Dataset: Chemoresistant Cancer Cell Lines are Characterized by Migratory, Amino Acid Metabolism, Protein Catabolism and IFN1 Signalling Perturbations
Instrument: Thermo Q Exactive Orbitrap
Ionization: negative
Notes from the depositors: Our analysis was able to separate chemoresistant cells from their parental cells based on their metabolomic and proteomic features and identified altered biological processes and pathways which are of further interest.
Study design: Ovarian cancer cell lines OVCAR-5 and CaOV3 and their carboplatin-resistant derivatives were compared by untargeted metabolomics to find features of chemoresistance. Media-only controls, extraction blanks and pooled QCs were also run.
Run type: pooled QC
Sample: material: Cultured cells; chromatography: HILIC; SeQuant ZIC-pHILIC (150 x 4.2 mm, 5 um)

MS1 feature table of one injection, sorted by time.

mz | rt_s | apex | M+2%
267.9869 | 913 | 1.1e6 | -
262.8415 | 913 | 1.0e6 | -
199.8954 | 913 | 6.8e5 | -
297.9603 | 913 | 6.4e5 | -
165.9729 | 913 | 5.1e5 | -
388.8147 | 913 | 5.0e5 | -
346.8454 | 914 | 3.3e6 | -
628.0547 | 914 | 2.0e6 | -
450.8133 | 914 | 1.8e6 | -
484.8507 | 914 | 8.1e5 | -
466.7674 | 914 | 8.0e5 | -
503.7327 | 914 | 7.1e5 | -
564.7123 | 914 | 5.7e5 | -
181.9292 | 914 | 4.3e5 | -
327.9427 | 914 | 3.9e5 | -
554.7080 | 914 | 3.9e5 | -
392.8540 | 914 | 2.9e6 | -
312.9141 | 914 | 2.4e6 | -
232.0100 | 914 | 1.6e6 | -
302.5332 | 914 | 1.6e6 | -
506.8305 | 914 | 1.5e6 | -
475.7526 | 914 | 1.3e6 | -
446.7730 | 914 | 1.3e6 | -
416.7948 | 914 | 1.2e6 | -
392.7923 | 914 | 1.1e6 | -
622.7488 | 914 | 1.0e6 | -
495.7484 | 914 | 9.9e5 | -
414.8614 | 914 | 9.7e5 | -
100.0013 | 914 | 9.5e5 | -
447.7718 | 914 | 9.0e5 | -
183.9836 | 914 | 8.5e5 | -
417.7939 | 914 | 8.4e5 | -
228.9565 | 914 | 7.8e5 | -
440.8865 | 914 | 7.5e5 | -
505.7303 | 914 | 7.5e5 | -
672.6951 | 914 | 7.4e5 | -
440.7986 | 914 | 7.4e5 | -
680.7071 | 914 | 6.8e5 | -
674.6918 | 914 | 6.7e5 | -
378.8330 | 914 | 6.5e5 | -
325.9456 | 914 | 6.5e5 | -
157.9599 | 914 | 6.4e5 | -
154.9279 | 914 | 6.2e5 | -
448.7949 | 914 | 5.3e5 | -
662.7410 | 914 | 5.2e5 | -
493.7813 | 914 | 5.1e5 | -
347.9269 | 914 | 5.0e5 | -
416.8613 | 914 | 4.9e5 | -
311.9501 | 914 | 4.6e5 | -
453.7472 | 914 | 4.2e5 | -
305.8593 | 914 | 4.0e5 | -
732.6491 | 914 | 3.9e5 | -
167.0322 | 914 | 3.8e5 | -
412.8161 | 915 | 3.0e6 | -
458.8254 | 915 | 2.6e6 | -
526.7373 | 915 | 2.1e6 | -
522.7188 | 915 | 2.1e6 | -
464.7606 | 915 | 2.1e6 | -
460.7668 | 915 | 2.0e6 | -
574.7424 | 915 | 1.6e6 | -
576.7421 | 915 | 1.5e6 | -
388.8380 | 915 | 1.4e6 | -
440.8592 | 915 | 1.2e6 | -
612.7958 | 915 | 9.8e5 | -
524.7210 | 915 | 9.6e5 | -
494.7481 | 915 | 8.8e5 | -
496.7477 | 915 | 8.1e5 | -
441.7969 | 915 | 7.9e5 | -
474.7528 | 915 | 7.7e5 | -
289.9687 | 915 | 7.5e5 | -
686.0140 | 915 | 7.3e5 | -
360.8056 | 915 | 6.5e5 | -
682.7049 | 915 | 6.5e5 | -
282.8740 | 915 | 6.3e5 | -
443.7651 | 915 | 5.8e5 | -
556.7150 | 915 | 5.3e5 | -
439.7989 | 915 | 5.2e5 | -
418.7923 | 915 | 4.9e5 | -
132.8717 | 915 | 4.7e5 | -
471.7755 | 915 | 4.3e5 | -
152.8898 | 915 | 4.3e5 | -
226.9127 | 915 | 4.1e5 | -
192.8666 | 915 | 4.1e5 | -
528.7344 | 916 | 3.5e6 | 36
445.7748 | 916 | 1.5e6 | -
498.8183 | 916 | 1.3e6 | -
518.7257 | 916 | 1.1e6 | -
570.7242 | 916 | 1.1e6 | -
626.6840 | 916 | 1.1e6 | -
413.7873 | 916 | 1.1e6 | -
616.7323 | 916 | 1.0e6 | -
499.7554 | 916 | 9.4e5 | -
437.7905 | 916 | 9.0e5 | -
205.9655 | 916 | 7.9e5 | -
546.8234 | 916 | 7.8e5 | -
484.7231 | 916 | 7.5e5 | -
558.7743 | 916 | 6.8e5 | -
604.7816 | 916 | 6.5e5 | -
435.7915 | 916 | 5.8e5 | -
544.7259 | 916 | 5.5e5 | -
499.7228 | 916 | 5.3e5 | -
460.7943 | 916 | 5.2e5 | -
750.6144 | 916 | 5.2e5 | -
116.0713 | 916 | 5.0e5 | -
650.0380 | 916 | 5.0e5 | -
467.7688 | 916 | 4.4e5 | -
116.9512 | 916 | 4.1e5 | -
158.9373 | 916 | 3.9e5 | -
402.8070 | 917 | 3.5e6 | -
288.8869 | 917 | 3.4e6 | -
606.0732 | 917 | 2.3e6 | -
520.7215 | 917 | 2.2e6 | -
242.8783 | 917 | 2.0e6 | -
220.9183 | 917 | 1.5e6 | -
634.6981 | 917 | 1.5e6 | -
568.7256 | 917 | 1.4e6 | -
421.7719 | 917 | 1.4e6 | -
308.8500 | 917 | 1.3e6 | -
452.8101 | 917 | 1.3e6 | -
564.7890 | 917 | 1.1e6 | -
504.7307 | 917 | 1.1e6 | -
489.7720 | 917 | 8.6e5 | -
512.7670 | 917 | 8.4e5 | -
383.8092 | 917 | 8.0e5 | -
384.8080 | 917 | 7.7e5 | -
624.7452 | 917 | 7.0e5 | -
470.7460 | 917 | 6.6e5 | -
359.8067 | 917 | 6.6e5 | -
546.7256 | 917 | 6.5e5 | -
411.8204 | 917 | 6.5e5 | -
250.9393 | 917 | 6.3e5 | -
397.7688 | 917 | 6.2e5 | -
493.7447 | 917 | 5.9e5 | -
488.7687 | 917 | 5.8e5 | -
356.8233 | 917 | 5.7e5 | -
414.8144 | 917 | 5.2e5 | -
438.7891 | 917 | 5.1e5 | -
704.6076 | 917 | 5.1e5 | -
722.6971 | 917 | 4.5e5 | -
404.8039 | 918 | 3.5e6 | 43
462.7629 | 918 | 3.1e6 | -
478.7322 | 918 | 2.2e6 | -
586.6927 | 918 | 2.2e6 | -
354.8583 | 918 | 2.1e6 | -
516.7823 | 918 | 2.1e6 | -
510.7680 | 918 | 1.7e6 | -
366.8082 | 918 | 1.6e6 | -
508.7726 | 918 | 1.5e6 | -
330.8797 | 918 | 1.4e6 | -
224.9157 | 918 | 1.2e6 | -
356.9035 | 918 | 1.2e6 | -
632.7021 | 918 | 1.1e6 | -
556.7764 | 918 | 1.1e6 | -
566.7297 | 918 | 1.0e6 | -
614.7355 | 918 | 9.8e5 | -
390.8356 | 918 | 9.7e5 | -
638.6344 | 918 | 9.4e5 | -
472.7727 | 918 | 8.3e5 | -
407.8118 | 918 | 8.0e5 | -
415.7962 | 918 | 7.9e5 | -
354.8274 | 918 | 7.8e5 | -
252.9468 | 918 | 7.1e5 | -
534.7096 | 918 | 6.5e5 | -
387.8159 | 918 | 6.2e5 | -
419.7628 | 918 | 6.2e5 | -
124.0013 | 918 | 5.4e5 | -
438.8428 | 918 | 5.4e5 | -
446.7991 | 918 | 5.2e5 | -
577.7117 | 918 | 5.1e5 | -
223.9315 | 918 | 4.5e5 | -
347.8853 | 918 | 4.3e5 | -
257.8541 | 918 | 4.1e5 | -
140.9391 | 918 | 4.1e5 | -
150.8813 | 918 | 4.1e5 | -
468.7784 | 919 | 3.5e6 | 92
584.6958 | 919 | 1.2e6 | -
268.9239 | 919 | 1.2e6 | -
436.7918 | 919 | 1.2e6 | -
393.7909 | 919 | 1.1e6 | -
412.7882 | 919 | 1.0e6 | -
628.6828 | 919 | 9.4e5 | -
527.7353 | 919 | 8.3e5 | -
444.7756 | 919 | 8.1e5 | -
450.7512 | 919 | 7.5e5 | -
636.6953 | 919 | 7.5e5 | -
624.6890 | 919 | 7.4e5 | -
202.9337 | 919 | 6.9e5 | -
523.7238 | 919 | 6.5e5 | -
557.7138 | 919 | 6.3e5 | -
332.8768 | 919 | 6.1e5 | -
500.8160 | 919 | 5.5e5 | -
247.9011 | 919 | 5.2e5 | -
271.9376 | 919 | 4.3e5 | -
451.7500 | 920 | 1.4e6 | -
269.9287 | 920 | 1.4e6 | -
588.6904 | 920 | 1.4e6 | -
644.6515 | 920 | 1.3e6 | -
518.7815 | 920 | 1.2e6 | -
452.7484 | 920 | 9.5e5 | -
418.7631 | 920 | 9.5e5 | -
